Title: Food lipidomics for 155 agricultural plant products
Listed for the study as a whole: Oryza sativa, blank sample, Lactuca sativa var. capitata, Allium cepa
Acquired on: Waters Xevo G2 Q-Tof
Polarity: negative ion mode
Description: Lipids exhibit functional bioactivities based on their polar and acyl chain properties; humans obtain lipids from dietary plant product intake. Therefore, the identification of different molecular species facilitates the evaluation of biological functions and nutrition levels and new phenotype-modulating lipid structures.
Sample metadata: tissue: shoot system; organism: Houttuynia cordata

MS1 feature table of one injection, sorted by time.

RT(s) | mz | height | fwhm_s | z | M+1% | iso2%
383 | 197.8091 | 6.6e2 | 18 | - | - | -
383 | 569.4971 | 4.0e2 | 8 | - | - | -
383 | 320.7153 | 3.3e2 | 22 | - | - | -
385 | 197.1536 | 6.7e2 | 10 | - | - | -
385 | 523.5111 | 6.2e2 | 11 | - | - | -
385 | 144.8827 | 5.1e2 | 10 | - | - | -
385 | 725.6290 | 4.8e2 | 8 | - | - | -
385 | 695.4557 | 3.1e2 | 36 | - | - | -
385 | 805.6402 | 2.1e2 | 6 | - | - | -
387 | 1225.9616 | 9.5e2 | 8 | - | - | -
387 | 555.4764 | 9.0e2 | 15 | - | - | -
387 | 800.6058 | 8.0e2 | 11 | - | - | -
387 | 728.6269 | 7.9e2 | 6 | - | - | -
387 | 833.6712 | 7.8e2 | 16 | - | - | -
387 | 1557.0478 | 1.5e2 | 8 | - | - | -
388 | 750.6771 | 9.2e2 | 16 | - | - | -
388 | 878.6784 | 5.4e2 | 12 | - | - | -
389 | 672.6084 | 8.6e2 | 12 | - | - | -
389 | 629.5152 | 8.3e2 | 6 | - | - | -
389 | 873.6821 | 7.3e2 | 11 | - | - | -
389 | 336.2992 | 6.5e2 | 6 | - | - | -
389 | 553.4692 | 5.7e2 | 18 | - | - | -
389 | 725.5976 | 5.3e2 | 6 | - | - | -
389 | 554.4686 | 4.3e2 | 9 | - | - | -
390 | 837.6544 | 7.8e2 | 5 | - | - | -
390 | 874.6833 | 7.0e2 | 12 | - | - | -
390 | 1251.9629 | 6.4e2 | 8 | - | - | -
390 | 866.6782 | 3.2e2 | 19 | - | - | -
390 | 766.6052 | 1.5e2 | 14 | - | - | -
391 | 836.6510 | 7.0e2 | 5 | - | - | -
391 | 682.6211 | 4.8e2 | 6 | - | - | -
391 | 101.9331 | 2.4e2 | 12 | - | - | -
391 | 123.0535 | 2.1e2 | 9 | - | - | -
393 | 134.8930 | 5.5e2 | 10 | - | - | -
393 | 1229.9544 | 2.2e2 | 11 | - | - | -
394 | 763.6069 | 8.9e2 | 12 | - | - | -
394 | 829.6863 | 5.1e2 | 11 | - | - | -
394 | 672.4711 | 4.6e2 | 27 | - | - | -
397 | 625.4862 | 7.4e2 | 12 | - | - | -
397 | 764.6153 | 7.0e2 | 11 | - | - | -
397 | 847.6558 | 6.6e2 | 17 | - | - | -
397 | 841.7158 | 2.8e2 | 16 | - | - | -
399 | 929.6613 | 8.0e2 | 8 | - | - | -
399 | 875.7039 | 6.6e2 | 18 | - | - | -
399 | 824.6353 | 6.1e2 | 17 | - | - | -
399 | 461.3989 | 4.9e2 | 5 | - | - | -
399 | 133.0126 | 3.4e2 | 9 | - | - | -
400 | 1227.9669 | 6.8e2 | 6 | - | - | -
400 | 904.7035 | 3.4e2 | 9 | - | - | -
402 | 707.6110 | 4.1e2 | 15 | - | - | -
403 | 949.8304 | 3.5e2 | 6 | - | - | -
404 | 848.5966 | 4.4e2 | 6 | - | - | -
404 | 558.4614 | 3.2e2 | 5 | - | - | -
405 | 893.7657 | 6.5e2 | 15 | 1 | 48 | -
405 | 963.7919 | 3.9e2 | 6 | - | - | -
406 | 197.8068 | 5.8e2 | 5 | - | - | -
406 | 695.4691 | 5.0e2 | 21 | - | - | -
406 | 1214.9698 | 4.8e2 | 8 | - | - | -
407 | 1253.9870 | 8.2e2 | 5 | - | - | -
407 | 913.6946 | 3.7e2 | 6 | - | - | -
408 | 133.0124 | 5.2e2 | 22 | - | - | -
408 | 832.6313 | 4.8e2 | 6 | - | - | -
408 | 861.7291 | 3.1e2 | 13 | - | - | -
409 | 1243.9973 | 5.0e2 | 6 | - | - | -
409 | 701.6430 | 4.3e2 | 11 | - | - | -
409 | 953.7917 | 3.4e2 | 14 | - | - | -
411 | 856.6795 | 7.6e2 | 6 | - | - | -
411 | 1278.9694 | 5.2e2 | 11 | - | - | -
411 | 557.4593 | 4.6e2 | 13 | - | - | -
411 | 144.8806 | 4.2e2 | 27 | - | - | -
411 | 686.6119 | 3.5e2 | 13 | - | - | -
411 | 1282.9991 | 3.3e2 | 11 | - | - | -
411 | 761.6034 | 3.0e2 | 11 | 1 | 55 | -
411 | 879.6847 | 2.6e2 | 14 | - | - | -
411 | 753.6679 | 2.6e2 | 15 | - | - | -
412 | 1236.9468 | 8.0e2 | 6 | 1 | 89 | -
412 | 553.4638 | 6.2e2 | 4 | - | - | -
412 | 693.4537 | 4.6e2 | 5 | - | - | -
412 | 697.4713 | 4.2e2 | 13 | - | - | -
412 | 322.7100 | 3.9e2 | 10 | - | - | -
412 | 901.7191 | 3.5e2 | 6 | - | - | -
412 | 788.6795 | 3.3e2 | 8 | - | - | -
412 | 349.3088 | 2.7e2 | 8 | - | - | -
412 | 1305.9831 | 2.5e2 | 8 | - | - | -
412 | 673.4790 | 2.5e2 | 6 | - | - | -
414 | 811.6650 | 6.1e2 | 10 | - | - | -
414 | 821.6371 | 5.2e2 | 5 | - | - | -
414 | 828.6347 | 4.4e2 | 5 | 1 | 78 | -
414 | 813.6993 | 3.8e2 | 9 | - | - | -
414 | 764.6547 | 3.8e2 | 8 | - | - | -
414 | 719.5997 | 2.3e2 | 7 | - | - | -
414 | 144.9217 | 1.8e2 | 9 | - | - | -
415 | 936.7790 | 3.9e2 | 15 | - | - | -
415 | 1295.0247 | 3.0e2 | 11 | - | - | -
416 | 863.6135 | 9.4e2 | 9 | - | - | -
416 | 159.9766 | 2.8e2 | 13 | - | - | -
417 | 1272.0056 | 1.9e2 | 5 | - | - | -
418 | 191.0178 | 6.1e2 | 2 | - | - | -
418 | 597.5174 | 1.9e2 | 6 | - | - | -
418 | 710.6173 | 8.3e2 | 5 | - | - | -
418 | 964.8088 | 5.8e2 | 6 | - | - | -
418 | 669.4474 | 4.5e2 | 10 | - | - | -
418 | 695.6364 | 3.8e2 | 9 | - | - | -
418 | 779.7163 | 3.3e2 | 8 | - | - | -
418 | 907.7675 | 2.3e2 | 16 | - | - | -
418 | 255.8245 | 1.7e2 | 10 | - | - | -
419 | 766.6810 | 7.7e2 | 9 | - | - | -
419 | 299.2055 | 7.4e2 | 6 | - | - | -
419 | 1449.9944 | 6.6e2 | 7 | - | - | -
419 | 1123.8167 | 4.9e2 | 5 | - | - | -
419 | 807.6520 | 4.4e2 | 6 | - | - | -
419 | 672.4669 | 3.3e2 | 19 | - | - | -
419 | 134.8923 | 2.0e2 | 6 | - | - | -
419 | 182.8388 | 1.9e2 | 9 | - | - | -
420 | 700.6292 | 4.1e2 | 11 | - | - | -
420 | 795.6437 | 3.7e2 | 8 | - | - | -
420 | 1224.9508 | 2.2e2 | 5 | - | - | -
421 | 793.6663 | 4.8e2 | 7 | - | - | -
421 | 709.6441 | 4.3e2 | 12 | - | - | -
421 | 852.6773 | 3.3e2 | 9 | - | - | -
422 | 461.4001 | 8.5e2 | 4 | 1 | 25 | -
422 | 595.5148 | 5.0e2 | 7 | - | - | -
422 | 541.4614 | 2.6e2 | 5 | - | - | -
422 | 599.5284 | 2.5e2 | 5 | - | - | -
423 | 1319.0223 | 6.4e2 | 8 | - | - | -
423 | 889.7219 | 4.5e2 | 10 | - | - | -
423 | 853.6735 | 3.9e2 | 8 | - | - | -
423 | 392.3547 | 2.3e2 | 6 | - | - | -
423 | 762.6426 | 2.0e2 | 6 | - | - | -
424 | 763.6084 | 9.4e2 | 5 | - | - | -
424 | 878.6871 | 8.6e2 | 8 | - | - | -
424 | 870.7644 | 7.9e2 | 4 | - | - | -
424 | 851.6775 | 4.0e2 | 18 | - | - | -
424 | 1259.0027 | 3.8e2 | 6 | - | - | -
424 | 847.6693 | 2.5e2 | 7 | - | - | -
424 | 569.5017 | 2.4e2 | 8 | - | - | -
424 | 792.7093 | 2.0e2 | 5 | - | - | -
425 | 1242.9953 | 8.2e2 | 6 | 1 | 85 | -
425 | 573.4513 | 8.2e2 | 5 | - | - | -
425 | 764.6330 | 6.4e2 | 6 | - | - | -
425 | 671.4562 | 3.8e2 | 6 | - | - | -
425 | 725.6637 | 2.9e2 | 4 | - | - | -
426 | 587.4959 | 6.3e2 | 4 | - | - | -
426 | 199.8054 | 6.0e2 | 22 | - | - | -
426 | 336.2992 | 3.3e2 | 5 | - | - | -
426 | 906.7128 | 1.9e2 | 6 | - | - | -
427 | 812.7134 | 9.1e2 | 6 | 1 | 52 | -
427 | 853.7712 | 8.7e2 | 6 | 1 | 67 | -
427 | 695.4683 | 6.1e2 | 5 | - | - | -
427 | 669.4427 | 5.8e2 | 5 | - | - | -
427 | 191.0202 | 5.7e2 | 8 | - | - | -
427 | 322.7127 | 4.8e2 | 6 | - | - | -
427 | 758.6957 | 2.7e2 | 7 | - | - | -
427 | 1199.8506 | 2.4e2 | 4 | - | - | -
428 | 1282.0076 | 8.4e2 | 8 | - | - | -
428 | 1238.9727 | 7.4e2 | 5 | 1 | 67 | -
428 | 681.6173 | 4.5e2 | 6 | - | - | -
428 | 320.7142 | 4.4e2 | 9 | - | - | -
428 | 115.0040 | 3.6e2 | 4 | - | - | -
429 | 948.7821 | 6.0e2 | 7 | - | - | -
429 | 839.7222 | 1.7e2 | 6 | - | - | -
429 | 299.2004 | 6.8e2 | 6 | - | - | -
429 | 1423.9578 | 5.0e2 | 3 | - | - | -
429 | 160.8440 | 4.5e2 | 3 | - | - | -
429 | 1198.8327 | 2.9e2 | 5 | - | - | -
429 | 696.4723 | 2.0e2 | 7 | - | - | -
430 | 962.7663 | 7.6e2 | 10 | - | - | -
430 | 134.0365 | 4.1e2 | 4 | - | - | -
430 | 929.7337 | 3.9e2 | 3 | - | - | -
430 | 989.8252 | 3.0e2 | 3 | - | - | -
430 | 921.7798 | 6.9e2 | 1 | - | - | -
430 | 917.7396 | 5.4e2 | 2 | - | - | -
430 | 1307.9803 | 4.5e2 | 3 | - | - | -
430 | 587.5040 | 7.0e2 | 2 | 1 | 25 | -
430 | 811.7301 | 5.5e2 | 3 | - | - | -
430 | 961.7620 | 4.7e2 | 2 | - | - | -
430 | 111.0076 | 4.4e2 | 3 | - | - | -
430 | 983.7806 | 3.2e2 | 3 | - | - | -
430 | 767.7287 | 2.5e2 | 3 | - | - | -
430 | 1421.9411 | 1.8e2 | 4 | - | - | -
431 | 1306.9993 | 4.3e2 | 3 | - | - | -
431 | 693.4502 | 3.7e2 | 3 | - | - | -
431 | 101.9349 | 3.5e2 | 1 | - | - | -
431 | 123.0573 | 2.2e2 | 5 | - | - | -
431 | 667.5978 | 5.9e2 | 3 | - | - | -
431 | 1063.7955 | 3.0e2 | 4 | - | - | -
431 | 187.9419 | 2.6e2 | 2 | - | - | -
431 | 219.8414 | 2.4e2 | 2 | - | - | -
431 | 1264.9806 | 7.5e2 | 2 | 1 | 110 | -
431 | 922.7956 | 3.9e2 | 4 | - | - | -
431 | 903.7583 | 3.3e2 | 3 | - | - | -
431 | 784.6320 | 3.0e2 | 3 | - | - | -
431 | 1273.0076 | 2.9e2 | 4 | - | - | -
431 | 785.6627 | 2.6e2 | 2 | - | - | -
431 | 735.6109 | 2.5e2 | 2 | - | - | -
431 | 895.6879 | 2.3e2 | 2 | - | - | -
431 | 765.7164 | 9.1e2 | 6 | - | - | -
431 | 1271.0130 | 8.2e2 | 8 | - | - | -
431 | 962.7853 | 6.6e2 | 6 | - | - | -
431 | 751.6748 | 6.1e2 | 2 | - | - | -
431 | 752.6983 | 4.6e2 | 2 | - | - | -
431 | 407.3471 | 4.6e2 | 3 | - | - | -
431 | 480.4866 | 3.6e2 | 1 | - | - | -
431 | 106.0403 | 3.1e2 | 2 | - | - | -
431 | 765.5987 | 3.0e2 | 2 | - | - | -
431 | 1307.9965 | 2.1e2 | 3 | - | - | -
432 | 821.6550 | 9.4e2 | 2 | - | - | -
432 | 1296.0157 | 8.7e2 | 1 | - | - | -
432 | 897.8005 | 4.5e2 | 2 | - | - | -
432 | 967.8156 | 3.8e2 | 3 | - | - | -
432 | 134.8965 | 2.6e2 | 2 | - | - | -
432 | 420.3550 | 6.4e2 | 4 | - | - | -
432 | 299.2040 | 6.2e2 | 2 | - | - | -
432 | 713.6351 | 6.0e2 | 3 | - | - | -
432 | 1423.9733 | 5.9e2 | 3 | - | - | -
432 | 967.8343 | 3.9e2 | 4 | - | - | -
432 | 611.4698 | 3.4e2 | 3 | - | - | -
432 | 860.6705 | 2.2e2 | 2 | - | - | -
432 | 696.6269 | 4.1e2 | 2 | - | - | -
432 | 560.4759 | 3.1e2 | 3 | - | - | -
432 | 1449.9541 | 5.0e2 | 3 | 1 | 68 | -
432 | 771.6335 | 4.6e2 | 3 | - | - | -
432 | 322.7169 | 3.8e2 | 2 | - | - | -
432 | 875.7354 | 3.7e2 | 2 | - | - | -
432 | 861.6519 | 3.2e2 | 4 | - | - | -
433 | 968.8368 | 7.8e2 | 2 | - | - | -
433 | 883.7754 | 7.2e2 | 5 | - | - | -
433 | 963.7883 | 7.0e2 | 14 | - | - | -
433 | 981.8249 | 4.6e2 | 4 | 1 | 78 | -
433 | 197.1501 | 3.7e2 | 1 | - | - | -
433 | 822.6630 | 3.5e2 | 2 | - | - | -
433 | 133.0142 | 3.4e2 | 5 | - | - | -
433 | 221.8430 | 2.4e2 | 2 | - | - | -
433 | 107.0252 | 2.0e2 | 2 | - | - | -
433 | 1424.9486 | 5.1e2 | 2 | - | - | -
433 | 780.6941 | 3.3e2 | 3 | - | - | -
433 | 1257.0019 | 3.3e2 | 3 | - | - | -
433 | 766.6098 | 3.2e2 | 5 | - | - | -
433 | 1321.0343 | 3.5e2 | 3 | - | - | -
433 | 1227.9899 | 3.4e2 | 2 | - | - | -
433 | 807.7460 | 3.0e2 | 3 | - | - | -
433 | 1017.7973 | 2.4e2 | 3 | - | - | -
433 | 977.8106 | 2.0e2 | 5 | - | - | -
434 | 770.6301 | 7.5e2 | 5 | - | - | -
434 | 379.3108 | 5.1e2 | 4 | - | - | -
434 | 889.7329 | 4.7e2 | 4 | - | - | -
434 | 407.3420 | 2.4e2 | 2 | - | - | -
434 | 761.6085 | 2.1e2 | 4 | - | - | -
434 | 753.7102 | 2.0e2 | 2 | - | - | -
434 | 379.2986 | 6.1e2 | 2 | - | - | -
434 | 964.7804 | 4.3e2 | 2 | - | - | -
434 | 892.7044 | 2.5e2 | 4 | 1 | 74 | -
434 | 693.4401 | 2.2e2 | 4 | - | - | -
434 | 106.0431 | 2.0e2 | 4 | - | - | -
434 | 787.6189 | 5.6e2 | 3 | - | - | -
434 | 788.6307 | 5.4e2 | 3 | 1 | 42 | -
434 | 699.4869 | 3.2e2 | 6 | - | - | -
434 | 935.7771 | 3.2e2 | 3 | - | - | -
434 | 906.7501 | 2.9e2 | 3 | - | - | -
434 | 1448.9468 | 2.7e2 | 5 | - | - | -
434 | 694.4489 | 2.6e2 | 2 | - | - | -
435 | 761.5947 | 2.4e2 | 4 | - | - | -
435 | 697.4744 | 4.7e2 | 2 | - | - | -
435 | 961.7862 | 2.0e2 | 3 | - | - | -
436 | 299.2008 | 4.7e2 | 5 | - | - | -
436 | 813.6888 | 4.2e2 | 3 | - | - | -
436 | 728.6516 | 1.8e2 | 3 | - | - | -
436 | 806.7411 | 6.9e2 | 1 | - | - | -
436 | 827.7332 | 5.0e2 | 4 | - | - | -
436 | 219.8464 | 2.5e2 | 3 | - | - | -
436 | 221.8411 | 1.7e2 | 3 | - | - | -
436 | 1295.0240 | 8.9e2 | 2 | - | - | -
436 | 1296.0047 | 8.3e2 | 3 | - | - | -
436 | 760.5996 | 6.3e2 | 5 | - | - | -
436 | 771.6185 | 5.3e2 | 4 | - | - | -
436 | 787.6283 | 5.3e2 | 4 | - | - | -
436 | 669.4481 | 5.0e2 | 2 | - | - | -
436 | 936.7712 | 4.4e2 | 5 | - | - | -
436 | 142.8822 | 3.8e2 | 12 | - | - | -
436 | 570.5016 | 3.7e2 | 4 | - | - | -
436 | 795.6460 | 3.6e2 | 5 | - | - | -
436 | 673.4787 | 3.0e2 | 5 | - | - | -
436 | 109.0410 | 8.3e2 | 4 | - | - | -
436 | 867.7545 | 5.5e2 | 2 | - | - | -
437 | 947.7789 | 9.4e2 | 2 | - | - | -
437 | 1450.9704 | 5.9e2 | 3 | - | - | -
437 | 545.4918 | 4.8e2 | 2 | - | - | -
437 | 199.8012 | 4.5e2 | 3 | - | - | -
437 | 933.7512 | 4.2e2 | 3 | - | - | -
437 | 125.0372 | 1.8e2 | 2 | - | - | -
437 | 419.3558 | 9.2e2 | 3 | - | - | -
437 | 569.4898 | 7.1e2 | 5 | - | - | -
437 | 559.4718 | 4.4e2 | 8 | - | - | -
437 | 709.6370 | 4.4e2 | 2 | - | - | -
437 | 320.7135 | 4.4e2 | 4 | - | - | -
437 | 363.3271 | 3.7e2 | 3 | - | - | -
437 | 159.9772 | 2.8e2 | 4 | - | - | -
437 | 765.6543 | 2.4e2 | 4 | - | - | -
437 | 798.7124 | 2.2e2 | 2 | - | - | -
437 | 784.6626 | 6.1e2 | 4 | - | - | -
437 | 1321.0368 | 6.1e2 | 2 | 1 | 109 | 67
437 | 747.6362 | 3.3e2 | 2 | - | - | -
437 | 961.7671 | 2.6e2 | 3 | - | - | -
437 | 101.9339 | 2.0e2 | 2 | - | - | -
437 | 696.6453 | 7.8e2 | 4 | - | - | -
437 | 1449.9808 | 5.4e2 | 4 | - | - | -
437 | 822.6779 | 3.4e2 | 4 | - | - | -
437 | 557.4629 | 3.0e2 | 3 | - | - | -
437 | 1030.7461 | 2.1e2 | 3 | - | - | -
437 | 1286.0097 | 2.0e2 | 3 | - | - | -
438 | 696.6304 | 7.7e2 | 3 | - | - | -
438 | 1284.0275 | 7.4e2 | 5 | - | - | -
438 | 949.8284 | 5.6e2 | 2 | - | - | -
438 | 945.8056 | 4.6e2 | 4 | - | - | -
438 | 1089.8677 | 4.1e2 | 2 | - | - | -
438 | 1123.7942 | 2.0e2 | 5 | - | - | -
438 | 811.6984 | 8.9e2 | 5 | - | - | -
438 | 671.4622 | 6.9e2 | 10 | - | - | -
438 | 770.6978 | 6.2e2 | 2 | - | - | -
438 | 751.6900 | 6.0e2 | 3 | - | - | -
438 | 407.3456 | 5.2e2 | 2 | - | - | -
438 | 933.7671 | 5.1e2 | 5 | - | - | -
438 | 946.7869 | 4.7e2 | 3 | - | - | -
438 | 195.8124 | 4.6e2 | 2 | - | - | -
438 | 136.0503 | 4.1e2 | 1 | - | - | -
438 | 713.6484 | 3.9e2 | 3 | - | - | -
438 | 821.6553 | 3.4e2 | 4 | - | - | -
438 | 144.8848 | 3.3e2 | 4 | - | - | -
438 | 728.6675 | 2.8e2 | 2 | - | - | -
438 | 856.6709 | 2.2e2 | 5 | - | - | -
438 | 393.3218 | 2.1e2 | 4 | - | - | -
438 | 191.0173 | 8.1e2 | 4 | - | - | -
438 | 948.7836 | 7.0e2 | 4 | 1 | 54 | -
438 | 960.7802 | 4.5e2 | 5 | - | - | -
438 | 1027.7928 | 3.9e2 | 3 | - | - | -
438 | 121.0384 | 2.5e2 | 4 | - | - | -
438 | 255.8245 | 2.3e2 | 4 | - | - | -
438 | 755.6887 | 1.6e2 | 4 | - | - | -
439 | 655.6042 | 5.1e2 | 5 | - | - | -
439 | 797.6991 | 3.0e2 | 3 | - | - | -
439 | 120.0586 | 1.8e2 | 4 | - | - | -
440 | 769.7169 | 7.8e2 | 3 | - | - | -
440 | 199.8058 | 4.7e2 | 13 | - | - | -
440 | 991.8422 | 3.3e2 | 4 | - | - | -
440 | 695.4764 | 4.9e2 | 2 | - | - | -
440 | 379.3060 | 2.3e2 | 7 | - | - | -
441 | 769.7037 | 7.7e2 | 6 | - | - | -
441 | 134.8933 | 1.7e2 | 5 | - | - | -
441 | 673.4752 | 1.6e2 | 4 | - | - | -
441 | 1283.0004 | 6.3e2 | 5 | 1 | 78 | -
441 | 669.4570 | 4.9e2 | 7 | - | - | -
441 | 1348.0543 | 3.2e2 | 3 | - | - | -
441 | 107.0239 | 2.8e2 | 3 | - | - | -
442 | 1271.0301 | 3.7e2 | 8 | 1 | 55 | -
442 | 111.0053 | 2.5e2 | 4 | - | - | -
442 | 962.7835 | 2.4e2 | 4 | - | - | -
442 | 557.4572 | 5.7e2 | 4 | - | - | -
442 | 948.8152 | 1.8e2 | 5 | - | - | -
443 | 921.7757 | 3.8e2 | 3 | - | - | -
443 | 293.1774 | 2.6e2 | 8 | - | - | -
443 | 195.8123 | 5.8e2 | 6 | - | - | -
443 | 756.6155 | 5.3e2 | 6 | - | - | -
443 | 322.7157 | 4.0e2 | 8 | - | - | -
443 | 793.6941 | 3.7e2 | 5 | - | - | -
443 | 737.6804 | 2.7e2 | 5 | - | - | -
443 | 992.8299 | 2.4e2 | 3 | - | - | -
443 | 106.0412 | 2.1e2 | 7 | - | - | -
443 | 462.3990 | 1.6e2 | 7 | - | - | -
444 | 812.6831 | 6.5e2 | 9 | - | - | -
444 | 935.8008 | 5.2e2 | 7 | - | - | -
444 | 813.6997 | 3.6e2 | 8 | - | - | -
444 | 789.6614 | 2.6e2 | 5 | - | - | -
444 | 919.7551 | 2.2e2 | 7 | - | - | -
444 | 182.8391 | 1.9e2 | 6 | - | - | -
445 | 729.5943 | 8.8e2 | 5 | - | - | -
445 | 730.5978 | 6.7e2 | 5 | - | - | -
445 | 985.7429 | 3.4e2 | 7 | - | - | -
445 | 1309.0036 | 2.6e2 | 5 | - | - | -
445 | 1058.7939 | 2.4e2 | 5 | - | - | -
445 | 1369.0620 | 2.4e2 | 7 | - | - | -
446 | 889.7415 | 3.6e2 | 7 | - | - | -
447 | 1298.0527 | 7.7e2 | 7 | - | - | -
447 | 881.7965 | 5.0e2 | 5 | 1 | 49 | -
447 | 697.4756 | 4.8e2 | 5 | - | - | -
447 | 560.4674 | 3.2e2 | 6 | - | - | -
448 | 1299.0125 | 5.4e2 | 5 | - | - | -
448 | 1266.9987 | 4.1e2 | 4 | - | - | -
448 | 963.8179 | 3.1e2 | 7 | - | - | -
448 | 890.7442 | 3.0e2 | 7 | - | - | -
448 | 197.1540 | 2.4e2 | 7 | - | - | -
449 | 611.5362 | 6.9e2 | 4 | - | - | -
449 | 809.6687 | 5.1e2 | 4 | - | - | -
449 | 793.6301 | 2.8e2 | 5 | - | - | -
449 | 1235.8755 | 1.9e2 | 4 | - | - | -
450 | 827.7429 | 3.8e2 | 5 | - | - | -
450 | 699.4993 | 2.9e2 | 5 | - | - | -
450 | 1236.8968 | 2.7e2 | 2 | - | - | -
450 | 790.6430 | 2.6e2 | 5 | - | - | -
450 | 162.8941 | 1.5e2 | 5 | - | - | -
450 | 727.6603 | 8.4e2 | 5 | - | - | -
